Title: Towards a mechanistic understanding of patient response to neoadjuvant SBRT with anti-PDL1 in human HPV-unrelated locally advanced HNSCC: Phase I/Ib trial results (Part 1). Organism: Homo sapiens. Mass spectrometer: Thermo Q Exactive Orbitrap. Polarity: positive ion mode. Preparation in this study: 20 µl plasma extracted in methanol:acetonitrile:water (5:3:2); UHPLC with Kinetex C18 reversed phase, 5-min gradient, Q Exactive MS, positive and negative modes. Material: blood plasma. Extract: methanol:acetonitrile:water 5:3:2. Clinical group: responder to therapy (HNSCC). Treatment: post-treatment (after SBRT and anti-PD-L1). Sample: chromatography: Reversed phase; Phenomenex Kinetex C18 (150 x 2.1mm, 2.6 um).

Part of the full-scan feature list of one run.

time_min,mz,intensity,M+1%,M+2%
0.61,771.351,7.3e5,146,-
0.61,676.855,7.2e5,-,-
0.61,846.823,6.7e5,-,-
0.61,197.101,6.7e5,-,-
0.61,839.338,6.7e5,136,-
0.61,703.364,6.5e5,-,-
0.61,737.357,6.4e5,77,-
0.61,219.083,6.3e5,-,-
0.61,880.817,5.9e5,-,-
0.61,873.331,5.7e5,-,-
0.61,914.810,5.3e5,-,-
0.61,155.079,5.3e5,-,-
0.61,805.344,5.2e5,49,-
0.61,169.094,5.1e5,-,-
0.61,669.370,5.0e5,65,-
0.61,337.074,4.7e5,25,-
0.61,907.325,4.7e5,146,-
0.61,642.862,4.4e5,-,-
0.61,327.051,3.9e5,-,-
0.61,635.376,3.9e5,-,-
0.61,941.319,3.6e5,-,-
0.62,226.951,1.2e8,3,1
0.62,90.977,6.7e7,1,-
0.62,158.964,3.6e7,2,1
0.62,430.913,2.8e7,7,3
0.62,362.926,2.5e7,5,2
0.62,498.900,1.7e7,8,3
0.62,294.938,9.2e6,5,2
0.62,242.925,8.7e6,3,7
0.62,378.899,2.3e6,-,-
0.62,446.887,2.2e6,9,-
0.62,514.874,1.5e6,-,-
0.62,174.938,1.4e6,-,-
0.62,132.003,1.2e6,-,-
0.62,582.861,1.2e6,-,-
0.62,310.912,1.0e6,-,-
0.62,744.842,1.0e6,-,-
0.62,650.849,9.9e5,11,-
0.62,710.849,8.9e5,-,-
0.62,718.836,8.7e5,-,-
0.62,786.823,8.0e5,15,-
0.62,191.076,7.5e5,-,-
0.62,200.040,5.7e5,-,-
0.62,178.058,5.7e5,-,-
0.62,854.810,5.7e5,-,-
0.62,189.159,5.2e5,-,-
0.62,474.939,4.9e5,-,-
0.62,948.804,4.7e5,-,-
0.62,170.092,4.6e5,-,-
0.62,833.822,4.3e5,53,-
0.62,922.797,3.9e5,-,-
0.62,867.816,3.9e5,-,-
0.62,624.846,2.0e6,-,-
0.62,692.833,1.9e6,17,-
0.62,255.978,1.6e6,-,-
0.62,106.951,1.6e6,-,-
0.62,760.821,1.6e6,-,-
0.62,828.808,1.2e6,-,-
0.62,896.795,9.2e5,-,-
0.62,185.042,8.8e5,-,-
0.62,626.843,7.0e5,-,-
0.62,697.848,6.2e5,43,-
0.62,765.835,6.2e5,-,-
0.62,731.841,6.0e5,-,-
0.62,799.828,5.5e5,-,-
0.62,762.818,5.3e5,-,-
0.62,105.043,5.0e5,-,-
0.62,663.854,4.8e5,-,-
0.62,462.989,4.7e5,-,-
0.62,530.977,4.3e5,-,-
0.62,285.988,4.1e5,-,-
0.62,964.782,4.1e5,-,-
0.62,629.861,4.0e5,59,-
0.63,216.922,1.2e7,3,32
0.63,420.884,4.5e6,-,-
0.63,352.897,3.5e6,-,-
0.63,488.872,3.0e6,-,-
0.63,219.026,2.4e6,6,7
0.63,556.859,2.3e6,-,-
0.63,134.019,1.3e6,-,-
0.63,120.003,1.3e6,-,-
0.63,422.881,1.3e6,-,-
0.63,327.015,1.3e6,-,-
0.63,232.896,1.3e6,-,-
0.63,354.894,1.0e6,-,-
0.63,284.910,1.0e6,-,-
0.63,490.868,9.1e5,-,-
0.63,269.993,7.8e5,-,-
0.63,148.935,6.5e5,-,-
0.63,395.002,5.7e5,-,-
0.63,259.027,5.6e5,-,-
0.63,361.009,5.4e5,-,-
0.63,300.004,4.8e5,-,-
0.63,234.894,4.5e5,-,-
0.63,436.858,4.4e5,-,-
0.63,368.871,4.3e5,-,-
0.63,480.840,4.3e5,-,-
0.63,104.107,2.0e7,6,-
0.63,225.034,6.9e6,7,-
0.63,271.040,1.3e6,-,-
0.63,165.013,1.3e6,-,-
0.63,104.993,1.1e6,-,-
0.63,150.014,8.4e5,-,-
0.63,410.855,8.2e5,-,-
0.63,233.001,6.9e5,-,-
0.63,412.852,5.6e5,-,-
0.63,342.868,5.4e5,-,-
0.63,339.027,4.0e5,-,-
0.64,203.052,5.1e7,7,1
0.64,114.066,3.6e7,5,-
0.64,162.112,2.7e7,8,-
0.64,136.048,7.5e6,-,-
0.64,184.094,5.2e6,8,-
0.64,191.040,5.0e6,6,-
0.64,90.056,4.9e6,3,-
0.64,169.058,3.4e6,6,-
0.64,244.079,2.0e6,9,-
0.64,120.066,2.0e6,5,-
0.64,164.029,1.6e6,-,-
0.64,206.894,1.2e6,-,-
0.64,208.891,7.7e5,-,-
0.64,176.103,6.9e5,-,-
0.64,328.998,6.3e5,-,-
0.64,151.048,6.2e5,-,-
0.64,220.067,5.7e5,-,-
0.64,102.055,5.6e5,-,-
0.64,125.021,4.6e5,-,-
0.64,177.024,4.3e5,-,-
0.64,205.068,3.8e5,-,-
0.64,132.077,3.1e7,4,1
0.64,140.068,2.1e7,5,-
0.64,74.061,7.4e6,3,-
0.64,147.076,4.7e6,7,-
0.64,383.115,4.7e6,15,-
0.64,94.066,2.3e6,-,-
0.64,76.076,2.3e6,-,-
0.64,129.066,2.1e6,-,-
0.64,82.946,1.7e6,-,-
0.64,257.147,1.7e6,-,-
0.64,261.011,1.5e6,-,-
0.64,156.042,1.2e6,-,-
0.64,318.969,1.1e6,-,-
0.64,196.865,9.8e5,-,-
0.64,198.862,9.2e5,-,-
0.64,148.060,8.4e5,-,-
0.64,320.966,8.3e5,-,-
0.64,154.059,7.5e5,-,-
0.64,198.085,7.4e5,-,-
0.64,256.820,7.0e5,-,-
0.64,376.928,6.2e5,-,-
0.64,248.999,5.8e5,-,-
0.64,169.986,5.7e5,-,-
0.64,378.925,5.3e5,-,-
0.64,146.081,5.0e5,-,-
0.64,106.050,4.7e5,-,-
0.64,254.823,4.5e5,-,-
0.64,115.064,4.3e5,-,-
0.64,263.007,4.1e5,-,-
0.64,258.817,4.0e5,-,-
0.64,306.957,3.7e5,-,-
0.65,116.071,5.5e7,6,-
0.65,70.066,3.4e6,-,-
0.65,83.022,3.3e6,-,-
0.65,138.055,1.6e6,6,-
0.65,74.097,1.5e6,-,-
0.65,146.117,1.3e6,-,-
0.65,160.034,1.1e6,-,-
0.65,138.052,8.8e5,10,-
0.65,122.027,5.9e5,-,-
0.65,121.072,5.7e5,-,-
0.65,86.097,3.8e8,5,-
0.65,118.086,7.9e7,5,3
0.65,204.123,2.7e7,10,-
0.65,72.082,2.6e7,5,-
0.65,144.102,6.8e6,9,-
0.65,160.133,5.6e6,8,-
0.65,130.086,5.2e6,6,-
0.65,150.058,4.8e6,8,-
0.65,212.999,3.2e6,-,-
0.65,136.076,3.0e6,10,-
0.65,102.128,2.8e6,-,-
0.65,119.016,1.9e6,-,-
0.65,133.032,1.8e6,-,-
0.65,166.084,1.8e6,-,-
0.65,159.028,1.7e6,-,-
0.65,187.057,1.6e6,-,-
0.65,87.094,1.3e6,-,-
0.65,123.044,1.1e6,-,-
0.65,248.976,1.0e6,-,-
0.65,110.060,1.0e6,-,-
0.65,102.067,9.5e5,-,-
0.65,148.097,7.9e5,-,-
0.65,267.058,7.1e5,-,-
0.65,234.981,6.9e5,-,-
0.65,163.053,6.9e5,-,-
0.65,186.112,6.3e5,-,-
0.65,139.050,5.8e5,-,-
0.65,85.029,4.7e5,-,-
0.65,152.032,4.7e5,-,-
0.65,119.049,4.5e5,-,-
0.65,175.108,4.3e5,-,-
0.65,96.922,3.8e5,-,-
0.66,132.102,4.8e7,7,-
0.66,182.081,1.4e7,11,-
0.66,130.050,6.6e6,5,-
0.66,169.035,5.9e6,-,-
0.66,135.003,4.6e6,5,-
0.66,165.055,3.6e6,8,-
0.66,137.046,3.1e6,-,-
0.66,270.958,3.0e6,-,-
0.66,226.045,2.6e6,-,-
0.66,176.066,2.5e6,-,-
0.66,229.154,1.9e6,-,-
0.66,76.040,1.5e6,-,-
0.66,207.162,1.1e6,-,-
0.66,172.133,1.1e6,-,-
0.66,173.078,1.1e6,-,-
0.66,272.955,9.1e5,-,-
0.66,191.017,8.9e5,-,-
0.66,217.104,8.7e5,-,-
0.66,218.138,8.2e5,-,-
0.66,132.987,7.4e5,-,-
0.66,158.117,7.3e5,-,-
0.66,215.016,7.1e5,-,-
0.66,241.031,6.6e5,-,-
0.66,310.976,5.3e5,-,-
0.66,84.081,5.0e5,-,-
0.66,261.131,4.5e5,-,-
0.66,236.998,4.3e5,-,-
0.66,172.977,4.1e5,-,-
0.66,154.990,3.9e5,-,-
0.66,250.973,3.8e5,-,-
0.66,247.042,3.6e5,-,-
0.66,166.086,5.0e6,9,-
0.66,148.043,8.8e5,-,-
0.66,167.013,7.7e5,-,-
0.66,636.758,6.7e5,12,-
0.66,205.097,4.5e5,-,-
0.66,182.985,3.9e5,-,-
0.67,80.949,6.5e6,-,-
0.67,126.022,3.6e5,-,-
0.68,164.930,3.3e6,-,-
0.68,138.906,1.0e6,-,-
0.68,323.011,9.3e5,7,-
0.68,140.903,6.0e5,-,-
0.68,222.888,5.7e5,-,-
0.68,96.045,4.8e5,-,-
0.68,153.066,4.3e5,-,-
0.68,699.865,1.7e6,18,-
0.68,631.803,1.3e6,12,-
0.69,83.061,1.2e7,5,-
0.69,659.834,2.3e6,16,-
0.69,101.071,3.7e5,-,-
0.69,142.948,4.2e6,-,-
0.69,198.097,9.9e5,7,-
0.69,262.907,5.3e5,-,-
0.69,88.076,5.1e5,-,-
0.69,124.897,5.0e5,-,-
0.69,126.895,4.9e5,-,-
0.72,98.985,3.9e6,-,-
0.72,79.022,2.8e6,2,5
0.72,140.011,9.1e5,-,-
0.72,371.101,8.9e5,26,18
0.72,146.027,8.6e5,-,-
0.72,123.055,7.0e5,7,-
0.75,127.039,1.7e6,8,14
0.75,84.045,6.8e5,-,-
0.78,236.998,6.5e5,6,-
0.79,242.982,1.6e6,-,-
0.79,281.922,8.1e5,-,-
0.79,238.092,5.3e5,-,-
0.81,473.949,1.0e6,17,31
0.82,437.972,7.1e6,-,-
0.82,393.982,1.6e6,16,5
0.82,435.977,4.3e5,-,-
0.83,210.060,1.3e8,7,1
0.83,215.016,5.9e7,7,1
0.83,193.034,4.2e7,7,2
0.83,129.018,3.2e7,5,1
0.83,147.029,2.7e7,-,-
0.83,111.008,7.7e6,-,-
0.83,402.087,2.8e6,14,3
0.83,407.042,2.5e6,12,4
0.83,145.049,2.0e6,9,14
0.83,438.979,2.0e6,-,-
0.83,293.097,2.0e6,-,-
0.83,409.019,1.6e6,14,-
0.83,136.062,1.5e6,-,-
0.83,308.021,1.3e6,21,-
0.83,128.071,7.3e5,9,-
0.83,143.034,6.0e5,-,-
0.83,188.055,4.4e5,-,-
0.83,786.140,4.1e5,27,-
0.83,149.033,3.8e5,-,-
0.83,211.058,3.8e5,-,-
0.84,230.990,2.3e6,8,10
0.84,256.042,3.9e5,10,-
0.84,234.060,3.8e5,-,-
0.85,175.023,2.2e7,7,-
0.85,139.002,1.4e7,6,1
0.85,157.013,7.3e6,7,1
0.85,148.032,1.5e6,-,-
0.85,68.998,1.2e6,5,-
0.85,87.008,7.0e5,-,-
0.85,112.011,3.8e5,-,-
0.88,132.102,6.9e6,6,-
0.88,182.081,1.9e6,11,-
0.88,615.034,8.3e5,-,-
0.88,440.980,4.1e5,-,-
0.88,212.007,8.8e5,15,-
0.88,165.054,4.2e5,-,-
0.88,124.039,4.1e5,-,-
0.88,463.130,3.6e5,-,-
0.89,126.055,5.0e5,-,-
0.92,287.980,3.9e5,-,-
0.98,236.998,3.7e5,-,-
1.07,110.020,5.4e5,-,-
1.11,149.023,3.7e5,10,-
1.18,102.034,7.3e5,-,-
1.18,90.526,4.2e5,-,-
1.18,125.986,3.9e5,-,-
1.19,166.086,2.6e6,10,-
1.19,120.081,1.2e6,-,-
1.19,167.013,5.8e5,-,-
1.19,100.076,4.2e5,-,-
1.20,104.107,1.5e6,-,-
1.27,87.081,2.5e6,-,-
1.36,223.063,1.7e6,-,-
1.36,105.091,1.1e6,-,-
1.36,113.071,3.9e5,-,-
1.36,69.071,5.4e5,7,-
1.41,113.964,4.8e5,-,-
1.55,104.107,1.4e6,6,-
1.61,297.082,6.0e5,-,-
1.66,86.097,5.2e5,-,-
1.71,631.802,1.5e8,12,2
1.71,614.776,2.7e7,12,1
1.71,360.967,1.2e7,11,1
1.71,659.834,4.6e6,14,2
1.71,636.758,3.7e6,13,-
1.71,554.175,6.8e5,39,30
1.71,195.123,6.0e5,13,-
1.71,628.194,4.7e5,52,-
1.71,652.732,4.7e5,9,-
1.71,655.802,4.0e5,-,-
1.71,389.111,3.7e5,-,-
1.71,129.055,6.8e5,10,-
1.71,185.128,5.6e5,17,-
1.71,487.872,4.3e5,-,-
1.71,101.060,4.0e5,-,-
1.71,147.065,3.7e5,-,-
1.72,818.865,3.6e6,24,4
1.72,239.149,5.5e5,-,-
1.73,172.133,2.0e7,11,-
1.73,205.097,1.2e7,11,-
1.73,188.070,1.2e7,12,-
1.73,181.072,3.2e6,8,-
1.73,378.139,2.9e6,17,-
1.73,785.901,1.8e6,22,-
1.73,154.123,1.6e6,10,-
1.73,146.060,4.2e5,-,-
1.73,794.840,4.1e5,21,-
1.73,185.081,2.2e6,10,-
1.73,149.060,6.5e5,-,-
1.73,383.094,6.1e5,-,-
1.73,209.138,5.2e5,13,-
1.74,151.075,5.2e5,-,-
1.74,169.086,5.1e5,-,-
1.74,300.201,4.5e5,-,-
1.74,344.227,1.1e6,16,-
1.74,227.175,1.0e6,12,-
1.74,154.990,9.3e5,-,-
1.74,113.060,7.9e5,8,-
1.74,123.081,6.6e5,-,-
1.74,246.170,5.8e5,-,-
1.74,505.907,5.2e5,-,-
1.74,358.207,4.3e5,-,-
1.74,158.118,3.7e5,-,-
1.74,328.160,3.7e5,-,-
1.75,247.144,7.5e6,15,-
1.75,139.075,2.2e6,9,-
1.75,102.034,9.3e5,-,-
1.75,388.254,8.7e5,-,-
1.75,167.013,8.1e5,-,-
1.75,182.985,7.8e5,-,-
1.75,240.144,7.7e5,-,-
1.75,253.164,7.1e5,12,-
1.75,223.117,6.7e5,-,-
1.75,268.175,4.4e5,-,-
1.75,151.096,4.1e5,-,-
1.76,432.280,3.6e5,-,-
1.76,270.191,5.3e5,-,-
1.77,195.088,5.9e6,9,-
1.77,265.118,2.3e6,13,-
1.77,314.217,1.6e6,16,-
1.77,284.170,8.1e5,14,-
1.77,129.102,7.5e5,-,-
1.77,297.190,4.1e5,-,-
1.77,392.155,3.9e5,-,-
1.78,187.096,7.7e7,10,1
